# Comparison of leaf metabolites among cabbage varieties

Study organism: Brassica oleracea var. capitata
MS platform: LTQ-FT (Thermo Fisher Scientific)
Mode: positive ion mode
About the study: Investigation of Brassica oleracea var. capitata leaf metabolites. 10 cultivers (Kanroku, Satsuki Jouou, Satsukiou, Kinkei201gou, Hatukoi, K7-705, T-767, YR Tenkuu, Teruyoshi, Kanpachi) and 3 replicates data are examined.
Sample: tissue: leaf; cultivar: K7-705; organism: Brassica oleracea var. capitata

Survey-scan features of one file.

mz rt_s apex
199.029 1556 1.6e4
324.207 1556 1.0e4
833.517 1556 9.8e3
391.284 1556 9.5e3
241.074 1556 7.1e3
610.273 1558 1.7e4
540.604 1558 9.6e3
224.185 1560 2.3e4
142.097 1560 1.1e4
818.897 1560 9.1e3
223.585 1560 8.6e3
1104.705 1563 1.2e4
324.206 1565 1.1e4
267.235 1569 1.1e4
609.235 1569 9.3e3
249.206 1572 2.1e4
835.533 1572 1.2e4
324.207 1574 8.8e3
382.029 1579 2.3e4
308.000 1579 1.7e4
198.185 1579 1.5e4
142.097 1579 1.0e4
834.909 1579 9.2e3
391.284 1581 1.1e4
626.278 1581 7.1e3
309.997 1583 1.6e4
377.048 1583 6.0e3
381.035 1585 2.8e4
380.039 1585 1.3e4
551.852 1591 2.2e4
224.185 1593 4.6e4
812.419 1593 1.4e4
199.029 1593 1.2e4
207.159 1593 1.0e4
379.045 1593 8.6e3
382.038 1593 7.2e3
811.440 1595 9.2e3
381.026 1595 6.2e3
223.581 1597 7.1e3
852.559 1599 9.2e3
979.325 1601 2.1e4
811.902 1601 1.1e4
469.347 1604 8.5e3
249.206 1606 2.0e4
811.878 1608 1.2e4
199.029 1611 1.2e4
819.411 1611 1.0e4
541.280 1613 2.7e4
382.029 1613 2.1e4
223.588 1613 1.1e4
1147.756 1613 1.1e4
309.997 1615 1.5e4
239.212 1615 7.6e3
726.324 1615 6.1e3
1495.729 1620 1.3e4
198.185 1620 1.3e4
235.173 1620 7.9e3
381.035 1622 2.8e4
379.029 1624 1.6e4
324.207 1624 1.4e4
309.997 1626 1.7e4
835.533 1626 1.1e4
199.029 1628 1.3e4
378.017 1628 6.6e3
382.029 1632 2.4e4
834.909 1632 1.1e4
223.590 1632 8.7e3
709.480 1632 8.6e3
308.000 1634 1.7e4
626.279 1634 1.1e4
249.206 1636 2.2e4
608.267 1636 7.7e3
811.402 1638 3.1e4
199.029 1638 1.2e4
241.074 1638 1.2e4
686.483 1638 8.1e3
611.262 1638 6.7e3
811.919 1640 3.7e4
198.185 1640 1.3e4
565.036 1642 3.2e4
267.236 1642 1.1e4
142.097 1642 8.1e3
308.000 1645 1.9e4
223.592 1645 7.9e3
235.185 1645 7.5e3
495.114 1647 1.9e4
610.305 1647 1.1e4
811.900 1649 1.1e4
818.872 1649 7.0e3
540.926 1649 6.9e3
551.351 1652 2.4e4
249.206 1652 2.0e4
612.289 1654 1.3e4
709.480 1654 1.0e4
711.497 1654 8.2e3
541.281 1656 2.4e4
381.035 1659 3.0e4
382.029 1659 2.4e4
198.185 1659 1.7e4
545.943 1659 1.0e4
611.277 1659 6.5e3
493.117 1663 1.4e4
1124.596 1663 8.0e3
611.215 1663 6.6e3
308.000 1665 1.6e4
142.097 1667 9.4e3
1141.658 1667 8.0e3
241.074 1669 1.1e4
1120.657 1673 6.5e3
308.000 1675 1.7e4
810.874 1677 3.9e4
811.439 1677 8.8e3
818.899 1677 7.3e3
241.074 1679 1.1e4
541.615 1679 1.0e4
198.185 1681 1.5e4
610.274 1686 1.7e4
239.212 1686 1.0e4
818.396 1688 8.6e3
812.418 1692 1.4e4
198.185 1692 1.0e4
609.235 1692 8.5e3
1126.687 1695 1.0e4
266.228 1695 9.3e3
381.035 1697 3.2e4
382.029 1697 2.7e4
541.280 1697 1.9e4
391.284 1697 9.8e3
376.021 1697 7.7e3
610.260 1704 2.5e4
249.206 1704 2.1e4
235.184 1704 1.5e4
835.533 1704 9.6e3
545.943 1706 1.2e4
324.207 1708 8.8e3
235.173 1708 7.3e3
610.274 1710 1.9e4
380.039 1710 1.6e4
540.603 1710 8.3e3
469.348 1713 6.8e3
224.185 1715 2.2e4
1495.729 1715 1.5e4
381.035 1717 3.0e4
308.000 1720 1.9e4
833.517 1720 1.1e4
469.361 1720 8.8e3
704.522 1720 8.2e3
379.029 1724 1.2e4
843.454 1724 9.0e3
1121.730 1727 1.6e4
551.351 1729 3.4e4
812.419 1729 1.3e4
1124.604 1729 9.1e3
713.512 1729 6.0e3
1120.645 1729 6.0e3
1141.655 1733 8.7e3
249.206 1735 1.8e4
811.401 1737 2.2e4
810.955 1737 8.8e3
380.037 1741 1.4e4
198.185 1741 1.2e4
541.281 1743 2.3e4
382.029 1743 2.2e4
1123.609 1743 9.7e3
818.396 1743 6.7e3
241.074 1745 1.2e4
819.415 1745 1.2e4
377.046 1745 9.4e3
235.185 1745 8.4e3
611.276 1745 8.3e3
309.999 1747 1.3e4
1104.706 1749 1.2e4
379.045 1749 7.7e3
811.876 1749 7.2e3
1123.718 1751 1.0e4
540.593 1751 1.0e4
610.274 1754 2.3e4
324.207 1754 1.2e4
239.212 1754 9.7e3
223.592 1757 9.8e3
704.521 1757 9.0e3
540.622 1757 7.5e3
224.185 1759 2.1e4
198.185 1759 1.4e4
811.458 1759 6.4e3
1120.645 1763 7.1e3
707.464 1765 6.4e3
541.281 1768 2.5e4
382.029 1768 2.4e4
818.913 1768 2.2e4
249.206 1768 2.2e4
308.000 1768 1.3e4
267.236 1768 1.3e4
376.022 1768 6.5e3
309.997 1770 1.7e4
199.029 1770 1.2e4
609.232 1772 7.5e3
391.284 1774 9.5e3
224.011 1774 7.7e3
378.017 1774 6.7e3
308.000 1778 1.5e4
309.997 1778 1.5e4
1124.599 1778 8.0e3
241.074 1782 1.5e4
223.593 1782 8.9e3
224.185 1784 1.9e4
810.436 1784 1.8e4
239.212 1784 7.4e3
1141.659 1786 1.0e4
324.207 1786 7.6e3
381.035 1788 3.2e4
199.029 1788 1.1e4
469.347 1788 1.0e4
198.185 1792 1.3e4
1126.687 1792 1.0e4
811.901 1795 9.0e3
611.214 1795 8.8e3
609.235 1797 9.0e3
612.289 1801 1.2e4
611.262 1801 6.8e3
142.097 1803 8.9e3
541.281 1805 2.3e4
812.422 1808 8.0e3
380.022 1810 2.3e4
199.029 1813 1.1e4
1123.718 1813 9.3e3
810.955 1813 9.2e3
1118.795 1813 7.3e3
1101.627 1815 6.6e3
382.029 1819 3.0e4
308.000 1822 1.8e4
686.483 1822 1.5e4
309.997 1822 1.3e4
241.074 1822 1.1e4
249.206 1824 2.0e4
1119.765 1824 9.5e3
224.185 1826 1.9e4
811.376 1828 2.0e4
380.038 1828 1.9e4
469.339 1828 1.2e4
626.278 1828 1.1e4
811.440 1828 8.8e3
381.035 1830 3.4e4
249.206 1830 2.1e4
608.267 1832 1.3e4
704.522 1832 1.1e4
198.185 1838 1.4e4
241.074 1838 1.3e4
1146.753 1838 1.1e4
315.093 1838 7.8e3
381.035 1842 3.0e4
1124.604 1842 1.1e4
1102.621 1842 1.1e4
267.236 1842 9.5e3
239.211 1842 6.5e3
640.286 1844 1.1e4
819.414 1844 1.0e4
391.283 1844 8.7e3
685.451 1844 7.1e3
378.017 1846 6.6e3
381.035 1849 3.5e4
834.908 1849 1.0e4
198.185 1849 1.0e4
811.878 1849 7.5e3
551.351 1851 2.4e4
379.043 1851 8.9e3
611.276 1851 6.9e3
266.235 1851 6.1e3
382.029 1853 2.9e4
223.594 1853 1.0e4
1101.763 1853 6.0e3
249.206 1855 2.2e4
726.379 1855 6.3e3
609.234 1857 8.1e3
611.264 1860 7.1e3
380.038 1862 1.8e4
224.185 1862 1.8e4
391.284 1862 9.0e3
377.050 1862 6.5e3
382.029 1864 2.3e4
626.278 1864 1.1e4
1118.793 1864 6.4e3
726.344 1866 1.5e4
315.093 1866 1.0e4
834.519 1868 7.1e3
1126.688 1870 1.1e4
1102.741 1870 6.0e3
540.927 1873 8.5e3
223.590 1873 6.6e3
376.020 1875 6.5e3
382.029 1878 2.4e4
810.938 1878 1.5e4
308.000 1878 1.3e4
142.097 1878 1.0e4
381.035 1880 3.0e4
249.206 1880 2.2e4
379.043 1882 8.2e3
315.093 1884 9.3e3
1120.647 1884 6.8e3
308.000 1886 1.6e4
142.097 1886 7.6e3
223.597 1888 1.1e4
1119.765 1888 8.1e3
224.185 1890 1.9e4
712.500 1890 6.8e3
625.250 1890 6.1e3
239.211 1892 9.1e3
1101.635 1892 6.3e3
380.036 1894 1.5e4
391.284 1894 9.6e3
811.899 1894 8.3e3
811.440 1894 6.8e3
493.117 1896 1.3e4
379.034 1898 1.8e4
1141.657 1898 1.4e4
541.613 1898 1.4e4
1124.599 1900 6.9e3
249.206 1902 2.2e4
1104.704 1902 1.5e4
1123.717 1902 1.0e4
608.267 1902 8.9e3
241.074 1904 1.5e4
540.603 1904 1.4e4
198.185 1904 1.3e4
377.038 1906 2.4e4
224.185 1906 1.8e4
267.236 1906 1.0e4
610.273 1908 2.1e4
382.029 1910 2.5e4
833.500 1910 6.7e3
198.185 1915 1.5e4
308.000 1917 1.5e4
378.017 1917 9.2e3
381.035 1919 3.4e4
249.206 1919 2.2e4
379.029 1919 1.2e4
810.453 1919 9.7e3
611.263 1919 7.3e3
142.097 1921 8.9e3
266.235 1921 6.8e3
710.483 1927 1.1e4
811.902 1927 1.1e4
1118.763 1929 1.1e4
1102.623 1929 1.1e4
223.597 1929 1.0e4
376.021 1931 6.7e3
249.206 1933 2.4e4
540.927 1933 8.4e3
608.267 1933 7.7e3
379.043 1935 1.0e4
1119.767 1935 7.2e3
381.035 1937 3.5e4
239.212 1939 1.1e4
241.074 1939 1.0e4
249.206 1941 1.9e4
224.185 1941 1.5e4
235.185 1941 6.4e3
551.351 1943 2.5e4
324.207 1945 1.6e4
315.093 1947 1.1e4
693.449 1947 1.1e4
142.097 1947 7.1e3
308.000 1951 1.5e4
612.289 1951 1.0e4
1101.766 1951 6.6e3
198.185 1953 1.2e4
726.345 1953 9.8e3
236.185 1957 1.3e4
391.284 1957 1.0e4
626.279 1957 7.9e3
612.208 1959 2.8e4
224.185 1961 2.0e4
811.877 1963 8.5e3
657.265 1963 6.3e3
610.296 1965 1.4e4
377.046 1965 8.6e3
199.029 1965 7.0e3
308.000 1967 1.7e4
640.286 1967 1.4e4
1123.716 1967 9.2e3
835.518 1967 8.5e3
811.402 1969 2.4e4
249.206 1971 1.9e4
469.339 1971 1.2e4
727.511 1971 9.0e3
1120.652 1971 8.1e3
833.473 1971 6.8e3
1118.652 1973 1.9e4
610.211 1973 1.9e4
540.928 1973 7.5e3
685.451 1977 9.0e3
611.214 1982 8.1e3
493.117 1986 1.9e4
610.274 1986 1.8e4
725.493 1986 7.3e3
1101.736 1988 1.2e4
142.097 1988 8.3e3
249.206 1990 2.2e4
843.454 1990 2.1e4
614.205 1990 7.8e3
